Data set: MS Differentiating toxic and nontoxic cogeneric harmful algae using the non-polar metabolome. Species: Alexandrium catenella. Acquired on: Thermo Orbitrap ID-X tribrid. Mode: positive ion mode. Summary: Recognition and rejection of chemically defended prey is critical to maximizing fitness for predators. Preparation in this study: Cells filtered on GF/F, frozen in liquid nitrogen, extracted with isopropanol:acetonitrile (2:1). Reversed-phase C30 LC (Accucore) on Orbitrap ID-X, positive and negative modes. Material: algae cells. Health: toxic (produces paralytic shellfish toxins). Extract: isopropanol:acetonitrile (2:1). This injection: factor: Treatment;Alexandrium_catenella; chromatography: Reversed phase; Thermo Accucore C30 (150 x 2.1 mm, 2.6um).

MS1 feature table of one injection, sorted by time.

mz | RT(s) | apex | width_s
882.755 | 455 | 8.3e5 | 5
839.754 | 455 | 6.0e5 | 5
1668.337 | 456 | 2.7e6 | 3
828.708 | 456 | 2.3e6 | 4
1642.321 | 456 | 1.4e6 | 3
938.781 | 456 | 1.2e6 | 7
495.441 | 456 | 1.2e6 | 4
802.692 | 456 | 1.1e6 | 6
952.824 | 456 | 9.4e5 | 9
881.734 | 456 | 8.4e5 | 4
1612.354 | 456 | 8.1e5 | 3
549.488 | 456 | 4.0e5 | 4
937.805 | 456 | 4.2e6 | 11
896.770 | 456 | 3.1e6 | 5
819.648 | 456 | 2.6e6 | 4
1689.397 | 456 | 2.5e6 | 4
726.661 | 456 | 1.7e6 | 4
883.758 | 456 | 8.5e5 | 3
898.750 | 456 | 7.8e5 | 4
913.650 | 456 | 7.5e5 | 3
493.408 | 456 | 6.7e5 | 9
1572.147 | 456 | 6.5e5 | 3
832.697 | 456 | 5.7e5 | 4
796.740 | 456 | 5.4e5 | 2
931.758 | 456 | 4.7e5 | 6
862.641 | 456 | 4.0e5 | 3
752.677 | 457 | 2.7e6 | 4
1694.353 | 457 | 8.8e5 | 2
1770.384 | 457 | 6.4e5 | 8
338.342 | 457 | 5.0e5 | 10
1765.428 | 457 | 2.4e6 | 7
1716.416 | 457 | 2.2e6 | 7
900.744 | 457 | 1.1e6 | 4
1797.403 | 457 | 9.6e5 | 3
1720.367 | 457 | 6.6e5 | 6
1791.444 | 458 | 2.3e6 | 4
823.823 | 458 | 1.1e6 | 2
894.812 | 458 | 9.0e5 | 3
822.755 | 458 | 5.9e5 | 6
1796.400 | 458 | 4.8e5 | 4
623.504 | 458 | 4.4e5 | 3
920.771 | 458 | 2.5e6 | 4
948.801 | 458 | 1.2e6 | 4
736.718 | 458 | 1.0e6 | 4
1893.491 | 459 | 4.1e6 | 3
1817.459 | 459 | 3.0e6 | 4
1843.475 | 459 | 2.6e6 | 4
1919.507 | 459 | 1.9e6 | 3
1867.475 | 459 | 1.8e6 | 4
995.781 | 459 | 1.7e6 | 3
1024.833 | 459 | 1.3e6 | 4
1849.434 | 459 | 8.2e5 | 2
1873.433 | 459 | 7.0e5 | 2
1898.447 | 459 | 6.7e5 | 3
1842.462 | 459 | 6.1e5 | 3
989.700 | 459 | 5.1e5 | 5
1925.465 | 459 | 4.9e5 | 3
1455.033 | 459 | 4.7e5 | 2
1433.142 | 459 | 4.1e5 | 4
897.694 | 460 | 3.2e6 | 6
975.732 | 460 | 1.5e6 | 4
1742.430 | 460 | 1.4e6 | 9
1823.418 | 460 | 9.4e5 | 4
973.787 | 460 | 5.1e5 | 3
1011.820 | 460 | 4.8e5 | 3
983.783 | 460 | 4.6e5 | 4
1070.817 | 460 | 4.2e6 | 4
772.649 | 460 | 2.4e6 | 4
910.807 | 460 | 1.7e6 | 3
878.724 | 460 | 1.2e6 | 5
879.727 | 460 | 1.1e6 | 3
949.805 | 460 | 1.1e6 | 4
1364.424 | 460 | 1.0e6 | 3
963.684 | 460 | 6.7e5 | 4
1020.802 | 460 | 4.0e5 | 2
1767.441 | 461 | 2.8e6 | 6
904.739 | 461 | 1.4e6 | 5
1772.399 | 461 | 1.0e6 | 4
848.771 | 461 | 5.0e5 | 4
1158.870 | 461 | 4.4e5 | 7
478.389 | 461 | 3.7e6 | 14
778.692 | 461 | 2.6e6 | 3
864.766 | 461 | 5.9e5 | 4
1496.093 | 461 | 5.8e5 | 3
956.770 | 461 | 4.9e5 | 6
1569.489 | 461 | 4.9e5 | 3
870.753 | 462 | 3.8e6 | 3
1572.124 | 462 | 3.4e6 | 3
821.663 | 462 | 3.3e6 | 3
1641.397 | 462 | 2.2e6 | 3
1667.412 | 462 | 1.7e6 | 6
1132.854 | 462 | 1.4e6 | 7
1525.422 | 462 | 1.2e6 | 3
1723.388 | 462 | 7.3e5 | 3
1616.385 | 462 | 7.0e5 | 3
1571.487 | 462 | 5.7e5 | 2
1646.352 | 462 | 5.6e5 | 2
1672.368 | 462 | 5.5e5 | 3
436.342 | 462 | 4.3e5 | 3
854.723 | 462 | 3.3e6 | 4
1433.015 | 462 | 1.6e6 | 2
1458.077 | 462 | 1.1e6 | 3
1799.416 | 462 | 6.2e5 | 5
880.739 | 463 | 2.4e6 | 7
923.710 | 463 | 3.6e6 | 3
1717.428 | 463 | 2.2e6 | 7
1769.453 | 463 | 2.1e6 | 6
973.805 | 463 | 1.2e6 | 4
1133.858 | 463 | 1.1e6 | 9
1845.489 | 464 | 3.1e6 | 5
1793.457 | 464 | 2.7e6 | 9
1743.443 | 464 | 2.0e6 | 7
1024.831 | 464 | 1.7e6 | 2
949.726 | 464 | 1.6e6 | 5
824.734 | 464 | 1.3e6 | 3
952.797 | 464 | 8.4e5 | 7
1876.455 | 464 | 6.0e5 | 2
902.760 | 464 | 6.0e5 | 3
998.798 | 464 | 3.0e6 | 4
1972.541 | 464 | 2.7e6 | 4
1847.497 | 464 | 2.6e6 | 5
975.820 | 464 | 1.0e6 | 3
1051.852 | 464 | 9.4e5 | 4
891.785 | 464 | 8.2e5 | 4
1010.817 | 464 | 7.5e5 | 6
1924.462 | 464 | 6.0e5 | 4
1023.804 | 464 | 6.0e5 | 3
957.774 | 464 | 4.4e5 | 3
173.449 | 465 | 1.4e6 | 4
1901.466 | 465 | 7.0e5 | 4
1036.833 | 465 | 6.0e5 | 5
999.741 | 466 | 4.0e6 | 6
824.771 | 466 | 3.0e6 | 5
1691.413 | 466 | 1.6e6 | 3
623.504 | 466 | 1.3e6 | 4
1009.796 | 466 | 1.2e6 | 3
1952.484 | 466 | 9.7e5 | 4
745.632 | 466 | 9.7e5 | 5
771.647 | 466 | 7.1e5 | 4
836.771 | 466 | 4.2e6 | 5
1846.494 | 466 | 3.5e6 | 6
850.786 | 466 | 2.5e6 | 4
1024.833 | 466 | 2.4e6 | 3
1971.538 | 466 | 2.3e6 | 4
1013.836 | 466 | 2.0e6 | 3
1050.849 | 466 | 1.3e6 | 4
1925.464 | 466 | 1.0e6 | 6
1893.491 | 466 | 9.5e5 | 4
1851.224 | 466 | 5.5e5 | 17
982.786 | 466 | 5.4e5 | 8
672.596 | 467 | 1.5e6 | 3
1134.870 | 467 | 1.3e6 | 6
1868.480 | 467 | 8.3e5 | 3
989.700 | 467 | 6.2e5 | 4
921.694 | 467 | 6.0e5 | 3
1850.445 | 467 | 4.0e5 | 6
986.817 | 467 | 2.6e6 | 3
1000.833 | 467 | 1.7e6 | 3
925.805 | 467 | 1.3e6 | 6
1796.475 | 467 | 1.0e6 | 6
1592.385 | 467 | 1.0e6 | 3
899.790 | 467 | 5.3e5 | 4
1498.108 | 467 | 5.3e5 | 4
1770.462 | 468 | 3.0e6 | 3
1439.444 | 468 | 1.3e6 | 3
1824.430 | 468 | 9.6e5 | 3
1442.443 | 468 | 8.6e5 | 3
865.796 | 468 | 7.7e5 | 3
1719.443 | 468 | 3.6e6 | 3
1693.427 | 468 | 3.4e6 | 4
1472.093 | 468 | 1.4e6 | 3
1722.454 | 468 | 1.2e6 | 3
1438.443 | 468 | 8.9e5 | 3
1591.382 | 468 | 4.4e5 | 4
889.668 | 468 | 4.0e5 | 5
896.770 | 469 | 4.2e6 | 4
1643.412 | 469 | 2.9e6 | 3
1617.398 | 469 | 2.0e6 | 3
1725.402 | 469 | 1.1e6 | 3
1698.383 | 469 | 8.9e5 | 3
1580.423 | 469 | 6.2e5 | 3
911.790 | 469 | 4.9e5 | 4
847.679 | 469 | 4.2e6 | 4
804.708 | 469 | 3.9e6 | 4
820.739 | 469 | 2.4e6 | 4
1090.880 | 469 | 2.2e6 | 4
1599.439 | 469 | 1.0e6 | 3
1567.381 | 469 | 8.1e5 | 3
874.786 | 469 | 7.1e5 | 6
797.663 | 470 | 4.3e6 | 4
1104.895 | 470 | 1.8e6 | 3
1046.817 | 470 | 1.3e6 | 3
848.771 | 470 | 8.9e5 | 5
1648.368 | 470 | 8.9e5 | 3
856.739 | 470 | 7.7e5 | 4
1622.353 | 470 | 6.0e5 | 4
1461.096 | 470 | 4.2e5 | 3
478.389 | 471 | 4.0e6 | 6
492.405 | 471 | 1.9e6 | 5
1025.757 | 471 | 1.6e6 | 3
1160.885 | 471 | 1.0e6 | 8
458.420 | 471 | 7.7e5 | 4
1801.433 | 471 | 5.7e5 | 2
830.724 | 471 | 4.9e5 | 4
436.342 | 471 | 4.5e5 | 5
1558.138 | 471 | 4.0e5 | 2
413.266 | 471 | 3.9e5 | 2
464.373 | 471 | 3.9e5 | 2
866.781 | 471 | 1.4e6 | 3
1447.038 | 471 | 1.1e6 | 3
1148.864 | 471 | 8.7e5 | 2
925.725 | 471 | 7.4e5 | 3
906.754 | 472 | 3.7e6 | 4
1040.864 | 472 | 2.6e6 | 4
1054.880 | 472 | 1.9e6 | 3
1066.880 | 472 | 1.3e6 | 3
991.852 | 472 | 1.1e6 | 4
976.745 | 472 | 1.1e6 | 3
976.833 | 472 | 7.0e5 | 3
1081.899 | 472 | 6.9e5 | 3
1005.867 | 472 | 5.4e5 | 3
929.780 | 472 | 5.1e5 | 3
536.438 | 472 | 4.5e5 | 4
1675.386 | 472 | 4.3e5 | 4
849.694 | 472 | 3.9e6 | 3
892.797 | 472 | 1.6e6 | 6
900.801 | 472 | 1.5e6 | 4
1072.833 | 472 | 7.6e5 | 3
872.770 | 473 | 3.7e6 | 3
823.679 | 473 | 2.4e6 | 3
1847.506 | 473 | 1.7e6 | 3
1727.419 | 473 | 1.2e6 | 7
1647.435 | 473 | 2.4e6 | 3
1701.403 | 473 | 1.4e6 | 7
1619.413 | 473 | 1.3e6 | 4
1874.524 | 473 | 7.7e5 | 4
873.756 | 473 | 5.2e5 | 2
1645.428 | 474 | 4.1e6 | 3
951.821 | 474 | 2.1e6 | 7
1776.431 | 474 | 1.6e6 | 8
1073.836 | 474 | 9.2e5 | 3
915.684 | 474 | 9.2e5 | 9
877.729 | 474 | 8.8e5 | 2
549.488 | 474 | 3.8e6 | 5
173.448 | 474 | 2.8e6 | 4
523.472 | 474 | 2.5e6 | 5
936.801 | 474 | 1.3e6 | 8
595.472 | 474 | 1.2e6 | 6
1753.425 | 474 | 9.3e5 | 7
887.193 | 474 | 6.8e5 | 2
545.457 | 475 | 7.2e5 | 4
1693.429 | 476 | 2.0e6 | 4
1514.462 | 476 | 1.8e6 | 3
1779.442 | 476 | 9.5e5 | 7
1851.246 | 476 | 8.8e5 | 6
827.712 | 476 | 8.0e5 | 4
950.817 | 476 | 3.1e6 | 7
912.802 | 476 | 3.0e6 | 5
173.449 | 476 | 2.7e6 | 4
935.781 | 476 | 1.8e6 | 6
754.692 | 476 | 1.2e6 | 4
623.503 | 476 | 1.0e6 | 4
1512.463 | 476 | 1.0e6 | 4
1783.954 | 476 | 7.3e5 | 3
856.739 | 477 | 1.6e6 | 4
910.786 | 477 | 1.1e6 | 6
1750.416 | 477 | 2.5e6 | 6
780.708 | 477 | 2.1e6 | 5
1724.401 | 477 | 1.6e6 | 2
909.765 | 477 | 1.1e6 | 5
764.749 | 478 | 1.5e6 | 2
954.791 | 478 | 1.5e6 | 4
791.768 | 478 | 1.1e6 | 3
755.696 | 478 | 9.5e5 | 2
279.159 | 478 | 6.8e5 | 11
902.718 | 478 | 5.9e5 | 2
1797.491 | 478 | 4.1e6 | 4
1823.506 | 478 | 2.0e6 | 4
974.817 | 478 | 1.5e6 | 3
790.765 | 478 | 1.3e6 | 4
686.612 | 478 | 9.8e5 | 3
767.653 | 478 | 9.8e5 | 3
1675.457 | 478 | 9.2e5 | 4
877.869 | 478 | 8.8e5 | 3
1066.879 | 478 | 4.4e5 | 3
1030.880 | 479 | 3.6e6 | 3
1174.880 | 479 | 3.0e6 | 4
536.438 | 479 | 1.1e6 | 4
1802.446 | 479 | 8.8e5 | 3
1002.849 | 479 | 5.6e5 | 3
891.886 | 479 | 4.7e5 | 3
949.795 | 479 | 2.4e6 | 4
1040.864 | 479 | 2.3e6 | 4
766.650 | 479 | 1.2e6 | 4
1186.901 | 479 | 1.2e6 | 6
1849.518 | 479 | 1.2e6 | 4
932.770 | 479 | 8.3e5 | 3
933.774 | 479 | 8.2e5 | 3
1162.901 | 479 | 7.7e5 | 3
1873.521 | 479 | 7.7e5 | 3
1072.833 | 479 | 6.6e5 | 3
1828.462 | 479 | 5.6e5 | 2
977.836 | 479 | 4.8e5 | 3
962.817 | 479 | 4.7e5 | 5
1830.470 | 479 | 4.2e5 | 2
951.741 | 480 | 2.3e6 | 4
1054.880 | 480 | 1.7e6 | 4
492.405 | 480 | 1.6e6 | 6
975.741 | 480 | 1.6e6 | 3
1099.852 | 480 | 9.2e5 | 4
941.699 | 480 | 6.0e5 | 3
998.818 | 480 | 5.5e5 | 4
958.786 | 480 | 6.5e5 | 3
478.389 | 481 | 4.2e6 | 6
1801.511 | 481 | 8.7e5 | 6
1805.463 | 481 | 5.9e5 | 4
1409.048 | 481 | 5.1e5 | 3
464.374 | 481 | 4.7e5 | 4
1046.817 | 481 | 4.6e5 | 4
1780.456 | 482 | 8.1e5 | 4
891.684 | 482 | 4.1e5 | 3
924.802 | 482 | 4.0e6 | 3
1749.489 | 482 | 3.7e6 | 3
832.739 | 482 | 2.3e6 | 4
1776.508 | 482 | 2.0e6 | 3
1754.444 | 482 | 1.1e6 | 3
1189.920 | 482 | 9.3e5 | 8
934.786 | 483 | 4.3e6 | 4
882.755 | 483 | 3.4e6 | 4
849.695 | 483 | 2.6e6 | 4
1726.485 | 483 | 1.2e6 | 2
1728.430 | 483 | 1.0e6 | 4
1703.418 | 483 | 7.1e5 | 3
911.780 | 483 | 6.3e5 | 3
1051.843 | 483 | 4.3e5 | 3
1588.480 | 483 | 1.6e6 | 3
1627.388 | 483 | 7.3e5 | 2
1205.850 | 483 | 6.2e5 | 3
806.723 | 484 | 2.3e6 | 6
852.765 | 484 | 1.3e6 | 4
1652.399 | 484 | 1.3e6 | 2
1270.974 | 484 | 1.3e6 | 3
1678.414 | 484 | 1.2e6 | 7
1586.481 | 484 | 9.4e5 | 3
1188.916 | 484 | 8.7e5 | 8
1596.416 | 484 | 7.7e5 | 4
1086.870 | 484 | 6.6e5 | 12
1285.992 | 484 | 5.9e5 | 3
981.831 | 484 | 5.0e5 | 3
1139.904 | 484 | 4.8e5 | 5
1621.429 | 484 | 4.3e6 | 3
1697.460 | 484 | 2.6e6 | 6
956.807 | 484 | 1.5e6 | 4
1671.443 | 484 | 1.5e6 | 3
1702.414 | 484 | 6.7e5 | 5
815.652 | 484 | 6.6e5 | 4
850.786 | 485 | 4.3e6 | 5
1978.588 | 485 | 6.5e5 | 3
1685.460 | 485 | 5.1e5 | 6
836.770 | 485 | 1.8e6 | 4
835.750 | 485 | 1.7e6 | 6
1185.000 | 485 | 1.3e6 | 5
848.770 | 485 | 1.1e6 | 3
808.739 | 485 | 9.4e5 | 4
1066.880 | 485 | 6.8e5 | 4
523.472 | 486 | 1.2e6 | 4
867.666 | 486 | 6.3e5 | 5
1550.353 | 487 | 2.7e6 | 4
1519.382 | 487 | 1.7e6 | 3
1602.384 | 487 | 1.2e6 | 4
361.222 | 487 | 5.4e5 | 9
773.663 | 487 | 1.8e6 | 4
1675.468 | 488 | 3.4e6 | 5
1475.069 | 488 | 1.1e6 | 8
928.776 | 488 | 4.3e5 | 3
1482.272 | 488 | 2.5e6 | 2
854.760 | 488 | 9.2e5 | 3
1628.399 | 488 | 9.2e5 | 5
1456.256 | 488 | 8.1e5 | 4
925.805 | 489 | 1.1e6 | 4
1730.446 | 489 | 8.0e5 | 6
903.734 | 489 | 7.0e5 | 6
968.855 | 489 | 3.0e6 | 4
1024.833 | 489 | 2.4e6 | 4
741.654 | 489 | 1.8e6 | 4
1776.510 | 489 | 1.7e6 | 3
1677.480 | 489 | 1.1e6 | 4
1705.434 | 489 | 7.5e5 | 6
547.472 | 489 | 6.6e5 | 4
953.837 | 489 | 6.4e5 | 4
1928.573 | 489 | 6.3e5 | 3
940.833 | 490 | 4.3e6 | 4
1699.474 | 490 | 2.9e6 | 6
173.449 | 490 | 1.6e6 | 3
726.643 | 490 | 1.4e6 | 5
858.755 | 490 | 1.3e6 | 4
1584.320 | 490 | 1.2e6 | 4
945.773 | 490 | 1.1e6 | 4
876.713 | 490 | 8.3e5 | 4
1214.931 | 490 | 6.7e5 | 7
